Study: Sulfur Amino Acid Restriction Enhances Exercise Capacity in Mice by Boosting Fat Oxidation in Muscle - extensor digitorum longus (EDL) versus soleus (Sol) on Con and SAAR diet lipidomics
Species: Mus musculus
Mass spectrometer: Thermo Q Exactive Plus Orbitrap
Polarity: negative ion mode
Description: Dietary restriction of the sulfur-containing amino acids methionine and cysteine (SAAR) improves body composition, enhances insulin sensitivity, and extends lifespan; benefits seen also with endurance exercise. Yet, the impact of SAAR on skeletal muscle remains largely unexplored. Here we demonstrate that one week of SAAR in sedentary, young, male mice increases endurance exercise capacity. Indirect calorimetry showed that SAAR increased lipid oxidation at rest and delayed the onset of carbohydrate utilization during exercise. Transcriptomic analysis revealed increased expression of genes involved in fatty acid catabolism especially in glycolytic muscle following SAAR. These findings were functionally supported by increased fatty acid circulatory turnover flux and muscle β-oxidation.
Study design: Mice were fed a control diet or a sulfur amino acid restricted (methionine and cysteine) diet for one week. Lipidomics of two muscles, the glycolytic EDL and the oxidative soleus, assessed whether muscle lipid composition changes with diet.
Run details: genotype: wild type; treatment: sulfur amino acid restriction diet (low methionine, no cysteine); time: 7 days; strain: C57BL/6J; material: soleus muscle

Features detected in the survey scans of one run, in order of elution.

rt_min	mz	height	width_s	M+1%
14.92	853.533	1.3e6	12	54
14.92	890.464	1.1e6	11	70
14.92	525.415	3.0e5	11	-
14.92	904.606	2.0e5	12	59
14.92	964.504	1.8e5	15	63
14.92	970.422	1.7e5	6	-
14.95	890.592	5.5e5	11	52
14.95	449.254	3.1e5	14	-
14.95	689.646	2.5e5	29	-
14.95	700.355	2.3e5	8	-
14.95	635.634	1.9e5	11	-
14.95	673.335	1.7e5	11	-
14.95	340.203	1.5e5	22	-
14.97	674.512	7.7e5	17	34
14.97	327.233	6.7e5	19	21
14.97	598.542	4.3e5	15	44
14.97	975.715	3.4e5	17	-
14.97	732.333	2.8e5	8	-
14.97	966.420	2.5e5	12	-
14.97	965.761	2.0e5	18	-
14.97	970.602	1.8e5	8	-
14.99	728.355	4.3e5	19	40
14.99	924.550	2.8e5	8	-
14.99	562.455	2.6e5	11	-
14.99	829.535	2.5e5	10	-
14.99	515.389	2.5e5	12	22
14.99	686.270	2.1e5	10	-
14.99	655.420	1.8e5	11	-
14.99	353.200	1.6e5	11	-
14.99	601.516	1.6e5	10	-
15.01	710.315	1.0e6	11	41
15.01	736.531	6.1e5	11	41
15.01	774.636	3.0e5	24	-
15.01	463.452	2.7e5	11	21
15.01	793.242	2.4e5	11	-
15.01	645.542	2.3e5	8	-
15.01	713.290	2.2e5	10	-
15.01	969.421	1.6e5	8	-
15.01	798.544	1.5e5	12	-
15.01	722.676	1.5e5	19	-
